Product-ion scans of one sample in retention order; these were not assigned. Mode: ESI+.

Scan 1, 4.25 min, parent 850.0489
strong (>30%): 808.003 850.053
medium (5-30%): 80.947 299.929 320.921 563.962 583.980 675.987 809.013 810.008

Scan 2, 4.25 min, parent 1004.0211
strong (>30%): 943.997
medium (5-30%): 85.082 207.064 237.111 241.909 250.920 292.107 593.220 900.757 944.970

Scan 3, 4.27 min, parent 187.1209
strong (>30%): 187.124
medium (5-30%): 121.095 125.098 126.948 143.072 145.105 181.123

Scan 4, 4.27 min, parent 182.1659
strong (>30%): 159.968 164.057
medium (5-30%): 113.963 155.071 165.087 177.986 182.162

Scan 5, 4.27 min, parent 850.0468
strong (>30%): 808.001 850.051
medium (5-30%): 155.000 299.931 328.979 460.165 521.001 543.957 563.969 809.013

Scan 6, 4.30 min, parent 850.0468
strong (>30%): 808.002 850.042
medium (5-30%): 299.924 391.943 451.949 471.961 583.961 675.968 695.972 809.003

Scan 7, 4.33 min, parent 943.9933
strong (>30%): 943.995
medium (5-30%): 177.085 205.080 291.197 311.197 331.132 399.870 431.095 524.788 769.955

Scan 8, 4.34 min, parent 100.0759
strong (>30%): 100.075
medium (5-30%): 100.110

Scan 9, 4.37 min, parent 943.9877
strong (>30%): 943.993
medium (5-30%): 175.025 249.111 301.143 396.974 667.656
weak (<5%): 248.087 313.090 406.708 558.723

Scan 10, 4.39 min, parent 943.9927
strong (>30%): 943.990
medium (5-30%): 245.055 255.059 268.955 273.162 414.726 568.944 570.995 582.998 742.933

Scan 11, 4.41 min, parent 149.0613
strong (>30%): 149.062
medium (5-30%): 105.032 107.088 126.999

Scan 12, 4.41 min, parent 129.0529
strong (>30%): 129.051
medium (5-30%): 90.949

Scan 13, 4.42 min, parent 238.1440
strong (>30%): 178.126 238.146
medium (5-30%): 95.086 97.107 140.068 185.117 194.128 198.986 205.045

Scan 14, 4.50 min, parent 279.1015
strong (>30%): 149.024 173.044 233.137
medium (5-30%): 91.056 127.111 141.016 151.112 157.121 215.095 277.222

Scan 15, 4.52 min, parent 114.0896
strong (>30%): 114.091
medium (5-30%): 97.025 108.955

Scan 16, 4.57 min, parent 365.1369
strong (>30%): 365.139
medium (5-30%): 151.098 231.173 259.132 264.974 281.117 305.135 343.960 347.301 363.015

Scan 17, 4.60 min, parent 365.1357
strong (>30%): 365.140
medium (5-30%): 181.125 217.147 226.949 306.061 313.220 317.193 346.081 347.127 363.194

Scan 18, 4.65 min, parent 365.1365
strong (>30%): 365.142
medium (5-30%): 149.019 167.065 200.029 244.928 257.139 277.861 285.224 343.060 363.240

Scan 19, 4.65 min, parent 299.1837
strong (>30%): 257.247 299.183
medium (5-30%): 99.112 117.999 129.092 131.092 233.035 240.231 265.233 275.025

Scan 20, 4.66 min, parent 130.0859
strong (>30%): 100.990 130.088

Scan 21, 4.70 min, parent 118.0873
strong (>30%): 118.086
medium (5-30%): 118.011 118.044 118.126

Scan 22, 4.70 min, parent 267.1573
strong (>30%): 85.102 95.047 109.096 173.099 191.110 211.082 265.145
medium (5-30%): 231.116

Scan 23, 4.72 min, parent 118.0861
strong (>30%): 118.086
medium (5-30%): 100.117

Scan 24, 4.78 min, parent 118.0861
strong (>30%): 118.086
medium (5-30%): 77.024

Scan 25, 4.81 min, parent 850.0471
strong (>30%): 807.994 850.045
medium (5-30%): 175.974 178.081 227.934 319.933 429.974 576.896 675.972 809.011

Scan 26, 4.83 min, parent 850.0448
strong (>30%): 808.002 850.049
medium (5-30%): 215.033 254.988 267.009 348.967 543.961 563.977 675.971 809.002

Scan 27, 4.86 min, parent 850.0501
strong (>30%): 808.001 850.053
medium (5-30%): 247.931 249.103 359.941 413.006 457.101 525.948 563.962 809.002

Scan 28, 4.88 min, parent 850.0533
strong (>30%): 807.998 809.021 850.053
medium (5-30%): 297.143 543.949 563.981 655.988 675.972 676.977 810.041

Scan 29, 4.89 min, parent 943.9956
strong (>30%): 943.990
medium (5-30%): 179.064 190.057 354.860 430.940 433.170 450.998 472.924 926.143 941.493

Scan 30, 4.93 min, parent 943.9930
strong (>30%): 943.999
medium (5-30%): 267.105 306.759 337.114 353.199 354.020 457.013 565.182 615.039 831.950

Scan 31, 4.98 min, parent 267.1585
strong (>30%): 267.159
medium (5-30%): 141.164 153.130 165.089 191.175 209.081 218.108 249.141 251.122 251.244

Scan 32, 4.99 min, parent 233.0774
strong (>30%): 233.076
medium (5-30%): 216.948 218.111
weak (<5%): 155.103

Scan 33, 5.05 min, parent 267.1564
strong (>30%): 267.155
medium (5-30%): 97.069 99.077 115.957 201.968 207.057 231.137 245.112
weak (<5%): 115.118

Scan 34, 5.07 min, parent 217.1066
strong (>30%): 199.158

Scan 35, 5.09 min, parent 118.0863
strong (>30%): 118.086
weak (<5%): 107.515

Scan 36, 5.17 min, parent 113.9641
strong (>30%): 96.078 113.964

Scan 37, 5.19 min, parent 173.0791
strong (>30%): 173.079
medium (5-30%): 149.938 150.008

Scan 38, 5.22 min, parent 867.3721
strong (>30%): 453.169
medium (5-30%): 454.172 455.165
weak (<5%): 438.198 451.267 455.122 456.171 471.161

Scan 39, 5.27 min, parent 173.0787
strong (>30%): 173.077
medium (5-30%): 131.924 157.086 167.951

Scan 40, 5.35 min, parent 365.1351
strong (>30%): 181.079 185.018 199.112 271.169 301.151 305.168 317.201 323.067 359.081 363.223

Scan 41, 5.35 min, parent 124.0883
strong (>30%): 124.088
medium (5-30%): 123.118
weak (<5%): 123.744

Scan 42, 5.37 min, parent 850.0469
strong (>30%): 808.000 850.037
medium (5-30%): 324.932 340.930 349.995 411.935 422.962 675.978 808.969 809.010

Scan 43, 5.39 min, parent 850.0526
strong (>30%): 808.002 809.007 850.049
medium (5-30%): 250.912 319.945 495.961 543.945 563.975 564.000 675.990

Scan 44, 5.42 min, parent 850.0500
strong (>30%): 808.000 850.054
medium (5-30%): 228.927 337.948 563.974 655.987 675.972 676.000 787.104 809.010

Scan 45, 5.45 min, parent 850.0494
strong (>30%): 808.009
medium (5-30%): 175.991 233.072 317.940 362.923 503.949 543.959 675.981 809.008 850.047

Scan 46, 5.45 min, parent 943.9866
strong (>30%): 943.991
medium (5-30%): 229.125 290.015 464.758 465.804 508.056 541.239 559.057 881.977 883.741

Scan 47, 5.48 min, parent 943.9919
strong (>30%): 943.999
medium (5-30%): 233.173 500.908 587.197 588.696 706.221 813.400 907.130
weak (<5%): 158.968 869.151

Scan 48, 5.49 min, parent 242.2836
strong (>30%): 226.121 242.280
medium (5-30%): 99.990 115.081 158.957 180.051 181.080 225.142

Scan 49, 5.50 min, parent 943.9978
strong (>30%): 943.984
medium (5-30%): 182.042 261.039 334.096 343.141 415.149 474.013 515.237 581.238 665.114

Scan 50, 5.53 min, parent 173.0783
strong (>30%): 173.078
medium (5-30%): 172.058 172.097 172.129 173.006
weak (<5%): 173.182

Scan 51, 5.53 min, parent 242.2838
strong (>30%): 98.979 99.047 137.096 137.997 195.137 205.197 223.207

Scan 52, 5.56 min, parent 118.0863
strong (>30%): 75.050 101.061

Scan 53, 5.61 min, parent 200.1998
strong (>30%): 200.203
medium (5-30%): 112.125 139.073 158.964 183.102

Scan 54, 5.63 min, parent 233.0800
strong (>30%): 233.082
medium (5-30%): 123.118 188.042
weak (<5%): 193.228

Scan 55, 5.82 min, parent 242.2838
strong (>30%): 125.133 205.194
medium (5-30%): 165.082 189.045 201.105 225.115

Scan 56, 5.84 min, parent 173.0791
strong (>30%): 173.079
medium (5-30%): 137.086 149.937
weak (<5%): 155.000

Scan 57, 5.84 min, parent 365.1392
strong (>30%): 365.136
medium (5-30%): 97.069 121.064 161.094 181.083 269.053 328.183 343.229 359.248 363.258

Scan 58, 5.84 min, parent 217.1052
strong (>30%): 217.104
medium (5-30%): 125.400

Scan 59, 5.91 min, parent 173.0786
strong (>30%): 97.063 173.079
medium (5-30%): 149.937 150.015 155.109

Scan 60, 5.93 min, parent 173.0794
strong (>30%): 149.941 173.080
medium (5-30%): 115.080 134.073 157.085

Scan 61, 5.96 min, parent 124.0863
strong (>30%): 124.087
medium (5-30%): 123.046 124.040 124.237 124.327

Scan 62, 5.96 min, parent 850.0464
strong (>30%): 808.008 850.045
medium (5-30%): 188.098 226.990 363.233 369.976 451.963 656.011 675.998 808.982

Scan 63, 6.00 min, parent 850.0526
strong (>30%): 808.003 850.052
medium (5-30%): 245.944 319.936 436.944 451.956 583.981 655.975 675.987 808.987

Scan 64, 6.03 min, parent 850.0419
strong (>30%): 807.999 850.052
medium (5-30%): 227.929 399.930 431.948 563.965 675.983 693.982 796.530 809.014

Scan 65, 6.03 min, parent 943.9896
strong (>30%): 943.987
medium (5-30%): 271.128 281.151 335.148 337.036 365.196 413.035 502.917 683.376 713.320

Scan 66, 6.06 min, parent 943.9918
strong (>30%): 943.992
medium (5-30%): 287.008 304.916 333.198 389.744 543.129 585.595 620.923 668.979 733.337

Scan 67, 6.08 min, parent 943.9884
strong (>30%): 943.991
medium (5-30%): 328.758 345.096 371.160 447.988 520.830 621.829 737.216 767.205 823.091

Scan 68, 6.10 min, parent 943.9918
strong (>30%): 943.995
medium (5-30%): 223.096 269.135 324.733 429.122 469.782 483.108 543.229 689.338 744.147

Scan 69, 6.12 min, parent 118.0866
strong (>30%): 118.086
medium (5-30%): 118.124

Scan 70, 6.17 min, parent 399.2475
strong (>30%): 299.166 399.244
medium (5-30%): 169.083 199.072 221.035 243.097 311.079 311.199 321.213 338.101

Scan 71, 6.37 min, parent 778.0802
strong (>30%): 693.988
medium (5-30%): 305.870 347.233 429.952 455.176 461.699 736.020 736.053 742.994 774.774

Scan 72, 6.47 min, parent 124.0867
strong (>30%): 124.086
medium (5-30%): 123.945 124.038

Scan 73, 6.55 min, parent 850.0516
strong (>30%): 808.005 850.043
medium (5-30%): 258.962 283.147 359.952 440.987 461.119 563.963 675.992 808.988

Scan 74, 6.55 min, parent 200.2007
strong (>30%): 200.204
medium (5-30%): 75.043 156.139 156.982 164.929 176.970

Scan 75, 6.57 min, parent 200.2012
strong (>30%): 200.205
medium (5-30%): 84.084 123.081 161.954 177.962 183.149

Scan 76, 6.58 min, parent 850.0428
strong (>30%): 807.998 850.047
medium (5-30%): 175.989 324.917 353.204 387.182 431.931 563.953 675.969 808.995

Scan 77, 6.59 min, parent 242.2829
strong (>30%): 242.280
medium (5-30%): 200.199 201.183 223.206

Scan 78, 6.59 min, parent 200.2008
strong (>30%): 200.202
medium (5-30%): 87.041

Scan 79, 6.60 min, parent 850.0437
strong (>30%): 808.006 850.044
medium (5-30%): 227.924 254.971 318.922 451.233 528.999 563.962 675.998 809.018

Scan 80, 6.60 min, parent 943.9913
strong (>30%): 943.999
medium (5-30%): 221.151 319.140 431.988 443.892 488.032 497.274 516.202 628.053 655.096

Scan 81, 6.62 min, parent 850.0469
strong (>30%): 807.998 850.051
medium (5-30%): 319.933 431.944 451.965 583.987 655.975 675.980 765.965 809.021

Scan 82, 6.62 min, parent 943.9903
strong (>30%): 943.991
medium (5-30%): 239.091 253.045 333.245 434.929 463.058 520.805 553.095 633.641 823.182

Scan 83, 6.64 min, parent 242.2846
strong (>30%): 200.199 242.281
medium (5-30%): 95.085 184.961

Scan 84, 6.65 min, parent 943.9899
strong (>30%): 943.991
medium (5-30%): 204.053 271.037 285.126 428.278 517.358 626.956 638.374 639.236 689.170

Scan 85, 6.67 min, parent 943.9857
strong (>30%): 943.986
medium (5-30%): 97.074 133.979 310.207 425.103 508.736 700.481 726.173 797.115 924.592

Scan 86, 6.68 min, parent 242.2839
strong (>30%): 242.281
medium (5-30%): 95.053 97.061 97.103 173.156 183.120 183.156 198.114 200.199 201.973

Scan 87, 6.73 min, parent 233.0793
strong (>30%): 233.082
medium (5-30%): 85.056 117.997 210.904

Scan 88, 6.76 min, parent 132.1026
strong (>30%): 132.101
medium (5-30%): 86.094

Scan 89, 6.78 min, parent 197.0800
strong (>30%): 197.079
medium (5-30%): 107.088 151.976 167.078 174.903

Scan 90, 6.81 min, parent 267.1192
strong (>30%): 207.078 265.150 267.116
medium (5-30%): 153.086

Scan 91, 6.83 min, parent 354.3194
strong (>30%): 118.072 163.076 166.095 185.047 199.096 247.085 331.302 332.200 352.222 354.319

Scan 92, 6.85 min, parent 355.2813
strong (>30%): 99.043 177.017 259.023 313.290 331.309 332.310 337.118 349.316
medium (5-30%): 222.066 316.945

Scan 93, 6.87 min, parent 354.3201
strong (>30%): 95.018 331.301
medium (5-30%): 111.114 117.070 133.070 230.136 265.135 271.133 288.130 337.233

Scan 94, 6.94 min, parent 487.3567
strong (>30%): 487.355
medium (5-30%): 107.966 211.082 213.041 271.138 275.167 285.136 290.120 471.320 485.278

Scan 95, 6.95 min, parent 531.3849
strong (>30%): 153.166 239.092 260.041 270.972 294.908 295.110 329.083 380.972 409.975 509.094

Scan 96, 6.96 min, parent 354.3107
strong (>30%): 131.085 185.045 247.123 295.291 296.223 298.193 317.202 335.295 352.222 354.313

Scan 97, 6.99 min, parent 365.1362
strong (>30%): 365.137
medium (5-30%): 161.031 199.173 203.014 211.206 299.111 302.260 305.109 341.170 363.272

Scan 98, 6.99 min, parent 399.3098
strong (>30%): 399.314
medium (5-30%): 90.976 101.071 168.946 314.959 338.345 339.144 341.116 365.903 397.186

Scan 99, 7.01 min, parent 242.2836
strong (>30%): 242.281
medium (5-30%): 197.007

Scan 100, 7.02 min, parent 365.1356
strong (>30%): 365.133
medium (5-30%): 115.038 247.115 302.152 305.208 307.112 319.170 347.260 363.166 363.281

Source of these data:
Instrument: maXis
Run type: blank
Data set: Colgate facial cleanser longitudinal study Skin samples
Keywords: Facial cleanser, skin, temporal
